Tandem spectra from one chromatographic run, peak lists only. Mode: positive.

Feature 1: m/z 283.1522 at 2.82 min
283.151 100
265.142 63
109.077 8
281.132 7
266.153 6

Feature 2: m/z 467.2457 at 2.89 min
467.247 100
283.151 8
270.030 6
303.140 6
315.082 5

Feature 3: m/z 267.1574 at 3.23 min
267.156 100
265.141 45
160.990 7
265.104 6
131.086 5

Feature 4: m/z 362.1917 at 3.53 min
362.194 100
227.060 13
209.052 11
359.682 9
161.065 7
228.063 7
183.103 7
359.177 6
89.062 6
153.024 6

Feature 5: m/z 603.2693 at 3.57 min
395.202 100
441.157 62
233.076 56
307.153 38
440.141 31
337.105 31
227.060 27
415.169 27
185.041 23
151.041 21
412.178 21
453.082 19
600.290 18

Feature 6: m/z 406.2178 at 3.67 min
406.217 100
403.718 5
133.085 4
233.069 4
177.112 3
89.062 3
389.193 3
196.096 2
93.069 2

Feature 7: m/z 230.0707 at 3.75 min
160.992 100
105.035 68
179.002 41
197.013 24
149.060 22
147.984 15
100.992 8
145.018 8
77.040 7
161.994 7
165.995 6
117.003 5
215.024 5
163.028 4

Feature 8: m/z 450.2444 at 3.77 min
450.243 100
447.735 4
233.078 4
447.238 3
89.060 2
133.088 2
448.239 2
121.030 1
144.074 1
160.992 1
277.098 1
177.114 1
105.034 1
267.061 1

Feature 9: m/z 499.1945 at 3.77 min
499.194 100
151.040 22
185.082 6
153.056 5
233.080 4
152.043 3
295.082 3
169.050 3
249.046 2
289.141 2
267.055 2
160.994 2
321.115 1
154.060 1

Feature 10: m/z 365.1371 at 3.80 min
349.200 100
365.134 88
347.183 32
93.071 31
105.035 25
363.174 22
145.101 22

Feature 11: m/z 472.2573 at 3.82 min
472.257 100
469.751 3
469.251 3
233.075 2
205.082 1
133.086 1
261.109 1
470.245 1
248.104 1
89.063 1
267.158 1
265.138 1
262.123 1
277.101 1

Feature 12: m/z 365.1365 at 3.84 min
349.198 100
365.138 83
251.126 22
363.176 22
350.204 18
249.043 15
209.043 14

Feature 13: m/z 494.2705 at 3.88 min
494.270 100
355.044 11
281.178 3
491.261 3
267.159 3
492.262 2
161.054 2
155.038 2
356.050 2
179.004 2
144.079 2
160.994 2
281.136 1
365.138 1

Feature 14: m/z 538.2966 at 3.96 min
538.297 100
535.289 3
133.088 1
536.295 1
535.782 1
177.114 1
89.061 1
166.093 1

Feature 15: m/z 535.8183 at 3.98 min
311.183 100
89.059 89
177.110 78
133.088 73
233.080 64
307.186 54
534.299 51

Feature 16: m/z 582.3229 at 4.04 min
582.321 100
144.077 2
89.063 2
580.309 2
133.085 2
579.308 1
579.351 1
166.091 1
558.014 1
579.812 1
177.115 1
267.159 1

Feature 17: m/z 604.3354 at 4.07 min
604.336 100
601.331 2
177.113 1
89.061 1
133.089 1
601.833 1
144.078 1
221.140 1
218.102 1
337.105 1
166.090 1

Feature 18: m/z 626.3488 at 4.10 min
626.349 100
623.033 65
624.035 19
541.006 7
622.027 3
478.990 3
559.017 2

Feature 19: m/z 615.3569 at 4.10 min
133.087 100
144.079 81
177.115 79
89.060 44
166.089 41
221.140 34
611.828 21
613.334 20
210.115 16
131.071 14
233.076 14
275.077 13
149.060 12
463.263 12

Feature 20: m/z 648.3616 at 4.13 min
648.361 100
337.106 4
233.080 2
89.061 1
144.077 1
645.863 1
351.215 1
177.115 1
645.358 1
646.363 1
335.185 1
133.088 1
622.022 1

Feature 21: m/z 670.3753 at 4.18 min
670.377 100
133.086 5
668.357 3

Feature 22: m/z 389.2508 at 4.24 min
389.252 100
217.082 47
218.085 5
387.231 3
167.072 3
219.070 2
387.195 2
191.104 2
105.070 2
155.107 2
211.062 2
113.063 2
137.098 2

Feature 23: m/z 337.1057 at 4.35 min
335.183 100
337.105 25
290.212 12
160.990 4

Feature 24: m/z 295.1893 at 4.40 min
295.188 100
160.992 21
179.001 12
293.175 8
181.060 6
203.061 6

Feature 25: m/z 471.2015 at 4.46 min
261.110 100
309.148 28
233.078 18
162.067 13
262.113 13
267.102 7
137.059 7
310.152 7
235.077 6
147.080 5
133.067 5
107.049 5
161.062 4
160.993 4

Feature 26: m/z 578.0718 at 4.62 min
337.105 100
261.110 44
338.109 22
262.113 9
133.089 5
144.078 3
339.107 3
177.113 3
578.068 3
295.084 3

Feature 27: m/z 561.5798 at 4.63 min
323.081 100
261.111 39
160.991 36
277.076 30
295.085 28
179.002 19
341.093 18
324.085 18
313.097 12
321.168 5
219.036 5
342.093 5
262.114 5
296.088 5

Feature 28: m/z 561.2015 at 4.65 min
323.081 100
295.087 36
277.076 33
160.992 27
179.003 20
261.111 18
341.092 17
324.084 16
313.096 10
197.013 8
262.114 6
325.081 4
278.079 4
515.195 4

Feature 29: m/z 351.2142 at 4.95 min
351.215 100
349.195 13
206.155 5

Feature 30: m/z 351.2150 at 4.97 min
351.214 100
349.194 14
313.942 6
145.103 6
142.086 5
199.065 5

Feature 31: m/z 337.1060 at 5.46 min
335.220 100
337.105 17
269.137 15
317.207 9
178.922 7
149.061 5

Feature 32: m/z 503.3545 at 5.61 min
503.354 100
501.279 7
501.339 6
261.113 5
500.372 4
147.116 4
291.819 4

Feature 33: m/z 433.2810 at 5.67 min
137.046 100
431.251 14
138.046 10
249.146 6
149.056 6
197.086 5
160.993 5

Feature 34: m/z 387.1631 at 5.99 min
136.923 100
154.933 29
305.111 23
323.120 14
172.942 13
341.128 9
138.918 7
272.836 5
192.881 4
156.927 4
225.150 3

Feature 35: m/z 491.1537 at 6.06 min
334.096 100
149.060 86
475.107 59
105.034 58
371.081 25
160.992 22
476.111 18
249.044 12
179.002 11
335.099 11
267.055 10
150.064 9
197.013 6
372.084 5

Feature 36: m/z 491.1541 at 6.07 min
149.061 100
334.097 95
105.034 73
475.107 62
160.992 28
371.082 25
476.111 18
249.044 15
179.003 14
335.099 11
150.064 10
267.055 10
197.014 7
353.071 6

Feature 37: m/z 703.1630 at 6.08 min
389.047 100
407.058 65
391.046 28
409.055 24
390.050 17
149.060 10
408.061 10
249.046 9
337.108 8
410.060 5
267.056 5
160.990 5

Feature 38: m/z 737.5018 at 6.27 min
737.501 100
734.320 3
735.328 2
674.290 1
644.009 1
675.298 1
337.106 1

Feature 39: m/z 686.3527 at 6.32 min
339.289 100
340.295 26
214.069 18
232.086 12
264.024 8
149.131 6
341.288 5
340.255 5
166.052 5
191.179 5
371.169 5
683.890 4

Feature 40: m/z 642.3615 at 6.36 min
339.289 100
340.293 31
220.038 17
188.092 9
304.079 5
265.253 5
341.298 3

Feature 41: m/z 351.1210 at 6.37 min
351.121 100
225.152 35
243.167 22
269.180 22
287.186 8
241.150 8
259.158 5
261.174 5
70.980 5
223.140 5
226.155 5

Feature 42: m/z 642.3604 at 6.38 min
339.290 100
340.292 30
220.037 12
253.212 9
639.373 7
268.059 6
133.085 6
188.094 4
639.616 4
89.062 3
640.124 3
135.118 3
355.156 3
304.079 3

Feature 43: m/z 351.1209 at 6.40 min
351.120 100
225.154 15
269.179 9
241.146 9
259.161 8
223.137 7
142.940 6
243.163 5
287.187 5
270.182 3
226.158 3
261.172 3
311.188 3
305.193 3

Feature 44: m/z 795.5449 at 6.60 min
795.543 100
365.137 6
451.122 4
451.177 3
792.966 2
366.141 2
793.488 2
399.188 2
453.116 1
792.446 1
337.100 1

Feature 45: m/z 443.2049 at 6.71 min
443.203 100
142.938 21
365.144 11
383.154 7
419.175 7
401.169 6
363.249 5
437.188 3
195.061 2
175.058 2
370.193 2
144.933 1
319.224 1
193.060 1

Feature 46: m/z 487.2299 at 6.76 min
487.228 100
142.939 14
365.144 14
383.154 10
419.175 8
407.270 8
401.163 7
367.283 6
163.077 6
105.034 6
366.147 4
384.155 4
221.961 3
427.106 2

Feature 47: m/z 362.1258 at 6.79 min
105.034 100
163.075 52
160.991 36
179.002 20
243.098 13
106.037 8
197.012 8
164.078 6

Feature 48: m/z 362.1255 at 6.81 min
105.034 100
163.075 44
160.991 36
179.001 19
243.098 14
197.012 8
164.079 8
106.038 6

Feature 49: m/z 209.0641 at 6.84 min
160.991 100
179.000 49
105.033 46
147.983 20
197.012 18
149.060 9
165.995 8
77.038 6
180.002 6
117.001 5
106.039 5
161.993 4

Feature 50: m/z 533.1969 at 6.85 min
163.075 100
503.134 97
105.033 77
381.099 53
362.124 49
504.138 31
399.108 29
301.108 21
160.991 20
521.143 14
531.251 11
382.101 11
164.078 10
179.002 9

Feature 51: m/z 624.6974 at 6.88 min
622.026 100
624.696 45
623.029 20
540.003 12
477.987 5
558.015 4

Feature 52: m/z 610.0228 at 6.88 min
610.020 100
608.351 7
608.014 7
133.086 2
89.061 2
407.203 2
177.112 1
451.233 1
121.065 1
247.204 1
166.092 1
124.082 1
144.077 1
495.253 1

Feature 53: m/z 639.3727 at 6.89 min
639.372 100
637.367 6
637.696 4
595.341 3
133.085 3
89.061 2
596.013 2
595.682 2
319.194 2
166.090 2
247.205 2
343.224 1
337.205 1
320.196 1

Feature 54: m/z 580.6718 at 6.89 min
580.669 100
578.664 10
578.998 8
133.087 4
177.112 2
121.065 2
89.060 2
578.361 2
451.230 2
247.206 2
578.860 1
407.204 1
166.091 1
144.076 1

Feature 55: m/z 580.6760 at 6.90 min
580.674 100
578.668 9
579.004 8
133.088 3
89.060 2
177.114 2
451.231 2
578.364 2
407.204 2
578.869 1
247.207 1
121.066 1
495.254 1
102.069 1

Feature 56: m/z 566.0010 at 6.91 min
565.998 100
563.992 13
564.328 11
133.087 4
121.066 2
89.061 2
451.235 2
177.114 2
247.208 1
144.078 1
407.206 1
495.258 1
291.234 1
271.155 1

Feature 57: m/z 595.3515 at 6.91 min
595.350 100
517.373 20
593.346 8
593.678 7
518.375 5
133.087 5
89.061 2
551.323 2
551.663 2
177.114 2
407.207 1
121.066 1
247.206 1
495.263 1

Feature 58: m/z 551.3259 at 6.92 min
551.323 100
549.317 15
549.652 11
89.061 4
133.087 3
121.066 3
451.232 2
407.206 2
473.346 2
495.256 1
177.112 1
247.207 1
233.073 1
331.174 1

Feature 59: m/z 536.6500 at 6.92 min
536.647 100
534.642 20
534.976 16
133.087 5
534.341 5
121.067 4
89.061 3
407.205 2
534.841 2
177.113 2
165.092 2
247.208 2
147.082 2
495.259 2

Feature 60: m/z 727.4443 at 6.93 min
727.442 100
133.088 3
247.209 2
89.062 2
177.115 2
291.236 1
724.435 1
724.935 1
121.067 1
124.082 1
165.094 1
725.437 1
102.070 1
155.101 1

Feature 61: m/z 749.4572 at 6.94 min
749.456 100
133.088 2
89.061 1
247.209 1
177.115 1
746.448 1
291.237 1
746.948 1
121.067 1
747.451 1

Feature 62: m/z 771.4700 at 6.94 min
771.468 100
133.088 2
768.964 1
177.115 1
768.461 1
89.061 1
247.209 1
291.235 1
705.426 1
769.464 1
705.932 1

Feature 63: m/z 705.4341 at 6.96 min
705.433 100
133.089 2
89.062 1
702.423 1
247.210 1
177.116 1
702.930 1
291.237 1
121.068 1

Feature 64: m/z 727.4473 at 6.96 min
727.446 100
133.089 2
724.435 1
89.062 1
724.938 1
177.116 1
247.210 1
121.068 1
291.236 1
725.444 1

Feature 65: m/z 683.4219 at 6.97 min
683.419 100
133.089 2
680.412 1
605.434 1
89.062 1
680.913 1
247.211 1
177.116 1
291.238 1
121.068 1
681.415 1

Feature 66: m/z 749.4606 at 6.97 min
749.459 100
683.421 3
683.919 2
133.089 2
705.934 2
705.435 1
89.062 1
177.115 1
746.445 1
247.212 1
649.459 1
747.458 1
291.237 1
684.421 1

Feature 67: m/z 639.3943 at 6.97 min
639.392 100
133.089 2
636.385 2
89.062 1
247.211 1
121.068 1
636.886 1
177.115 1
291.238 1
165.095 1
102.070 1
596.338 1
124.083 1
561.404 1

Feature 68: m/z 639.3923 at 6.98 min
639.391 100
636.382 2
133.088 2
89.062 1
636.883 1
247.210 1
121.067 1
177.115 1
637.385 1
596.338 1

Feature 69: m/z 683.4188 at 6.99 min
683.418 100
133.088 1
605.430 1
680.408 1
680.911 1
89.062 1
247.210 1
617.378 1
177.115 1
681.415 1
291.236 1
124.084 1

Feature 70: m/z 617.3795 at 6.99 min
617.377 100
614.369 2
540.014 2
614.873 2
133.088 2
89.062 1
247.210 1
121.067 1
615.373 1
574.323 1
291.237 1
477.996 1
177.116 1
558.025 1

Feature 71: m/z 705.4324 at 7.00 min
705.431 100
133.089 2
89.062 2
639.393 2
702.923 1
247.210 1
703.424 1
702.418 1
639.895 1
291.237 1
177.114 1
149.100 1
365.141 1
647.376 1

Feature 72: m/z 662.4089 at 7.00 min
662.407 100
133.088 3
595.362 3
177.115 3
247.209 3
121.067 3
658.897 2

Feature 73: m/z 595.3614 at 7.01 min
595.360 100
592.352 2
592.854 2
133.088 1
121.067 1
89.061 1
593.354 1
247.210 1
552.308 1

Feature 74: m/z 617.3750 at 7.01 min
617.374 100
540.010 4
614.366 2
477.993 2
614.865 2
558.021 1
133.087 1
475.998 1
393.974 1
247.208 1
615.370 1
89.061 1
455.990 1
121.067 1

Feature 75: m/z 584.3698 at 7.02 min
551.333 100
551.836 68
451.235 50
133.087 45
407.209 39
89.061 35
247.209 30
495.261 29
581.341 25
559.317 23
177.114 22
559.816 22
552.336 22
144.079 19

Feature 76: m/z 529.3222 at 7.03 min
529.321 100
133.087 2
526.815 2
526.313 2
121.066 2
89.062 2
165.093 1
247.208 1
527.315 1
486.766 1
486.264 1
177.113 1
102.070 1
271.156 1

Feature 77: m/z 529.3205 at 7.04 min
529.320 100
526.310 3
526.812 2
121.066 2
133.088 2
527.315 1
89.062 1
247.208 1
165.093 1
466.247 1
199.097 1
331.176 1
177.115 1
486.267 1

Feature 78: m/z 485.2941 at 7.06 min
485.293 100
482.285 5
287.150 3
482.787 2
121.065 2
133.087 2
483.288 2
199.097 2
233.073 1
419.229 1
155.069 1
375.202 1
243.122 1
303.145 1

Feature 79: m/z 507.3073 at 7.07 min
507.306 100
504.297 4
504.802 3
121.068 3
505.301 2
243.123 2
89.063 1
165.093 1
385.180 1
247.207 1
397.173 1
331.176 1
444.235 1
451.228 1

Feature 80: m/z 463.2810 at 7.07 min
463.281 100
460.277 7
460.771 5
287.150 4
461.271 3
397.177 3
121.065 3
379.167 2
243.123 2
375.204 2
433.194 2
133.085 2
331.173 2
451.237 2

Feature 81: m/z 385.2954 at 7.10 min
385.295 100
341.213 1

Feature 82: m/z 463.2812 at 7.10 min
379.165 100
397.175 92
463.287 86
415.185 65
433.197 63
380.168 21
416.189 18
398.180 17
434.203 17
451.212 17
385.179 14
399.167 11
381.163 7
435.199 6

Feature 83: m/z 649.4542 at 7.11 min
649.454 100
646.390 5
646.896 4
647.385 3
617.871 3
617.368 2
337.109 2
647.886 1
133.087 1
618.375 1
385.187 1
338.108 1
451.236 1

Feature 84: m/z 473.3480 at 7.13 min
473.348 100
395.139 1

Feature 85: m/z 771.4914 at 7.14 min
771.489 100
734.947 5
734.449 5
133.088 3
177.115 2
769.471 2
385.182 2
735.445 2
768.502 1
386.182 1
89.058 1
711.380 1
595.367 1
712.941 1

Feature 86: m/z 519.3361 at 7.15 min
517.375 100
519.336 89

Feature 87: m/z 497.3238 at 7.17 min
497.323 100
379.165 3
494.315 3
415.183 2
89.061 2
397.179 2
133.088 2
494.814 1
495.319 1
385.183 1
433.193 1
233.074 1
117.092 1
218.101 1

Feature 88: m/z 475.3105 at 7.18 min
475.309 100
473.349 84
472.802 3
472.299 3

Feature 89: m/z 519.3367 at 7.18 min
519.335 100
517.375 51
516.326 2
516.836 2

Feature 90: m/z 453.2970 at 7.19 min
453.296 100
450.290 6
450.787 5
451.290 3
89.061 3
385.183 3
133.087 3
321.124 2
189.043 1
177.115 1
331.163 1
145.020 1
90.061 1
349.174 1

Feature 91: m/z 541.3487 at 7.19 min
541.349 100
133.088 2
538.348 1
538.845 1
539.346 1
379.170 1
539.646 1
539.313 1

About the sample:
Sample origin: Homo sapiens
Mass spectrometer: maXis
Study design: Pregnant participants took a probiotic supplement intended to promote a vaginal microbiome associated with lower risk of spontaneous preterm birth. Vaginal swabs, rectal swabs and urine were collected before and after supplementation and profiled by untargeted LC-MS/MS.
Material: vaginal swab
Clinical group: pregnant
Treatment: after probiotic supplement
Method: C18 RP-UHPLC, positive, Bruker maXis Impact
Title: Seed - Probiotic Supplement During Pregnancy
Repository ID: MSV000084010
